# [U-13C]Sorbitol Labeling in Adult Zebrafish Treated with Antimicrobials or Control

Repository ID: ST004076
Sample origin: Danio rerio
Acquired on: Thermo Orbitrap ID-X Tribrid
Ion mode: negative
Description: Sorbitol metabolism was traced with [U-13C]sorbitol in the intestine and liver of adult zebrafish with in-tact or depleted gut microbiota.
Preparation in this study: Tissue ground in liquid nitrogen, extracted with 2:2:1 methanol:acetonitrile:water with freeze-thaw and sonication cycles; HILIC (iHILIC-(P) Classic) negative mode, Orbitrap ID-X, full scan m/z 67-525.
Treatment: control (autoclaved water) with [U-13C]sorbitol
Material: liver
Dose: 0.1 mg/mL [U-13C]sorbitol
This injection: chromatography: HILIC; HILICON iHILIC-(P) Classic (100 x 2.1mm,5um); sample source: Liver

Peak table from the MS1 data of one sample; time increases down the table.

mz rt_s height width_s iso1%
197.808 453 1.6e4 19 -
228.995 453 4.8e3 19 -
131.046 453 3.7e3 5 -
195.089 453 3.7e3 7 -
116.004 453 2.9e3 16 -
135.030 454 1.9e4 13 3
215.038 454 1.8e4 15 -
218.035 454 1.1e4 9 -
179.063 454 5.0e3 16 -
112.988 454 4.8e3 17 -
112.052 454 4.8e3 7 -
215.036 454 2.0e4 5 -
187.061 454 6.3e3 10 13
136.863 455 2.9e3 5 -
98.967 456 1.0e4 14 -
197.810 456 5.8e3 11 -
187.063 456 3.0e3 13 -
217.036 456 9.8e3 22 -
162.050 456 7.5e3 3 -
89.026 456 7.0e3 4 -
162.839 457 6.3e3 32 -
149.046 458 2.2e4 14 -
179.049 458 3.5e3 4 -
92.928 459 4.3e4 4 -
85.030 459 1.2e4 11 -
73.030 459 4.1e3 4 -
217.024 459 7.3e3 5 -
125.025 459 6.2e3 4 -
87.009 460 5.6e4 10 -
359.120 460 7.7e3 8 18
95.014 460 3.1e3 5 -
240.081 460 1.8e4 11 15
162.983 460 1.5e4 4 -
125.024 460 8.7e3 9 -
90.028 460 4.4e3 11 -
102.028 460 4.4e3 11 -
239.085 460 3.5e3 12 -
215.042 461 5.7e3 25 -
95.014 461 5.4e3 13 -
101.026 461 5.0e3 10 -
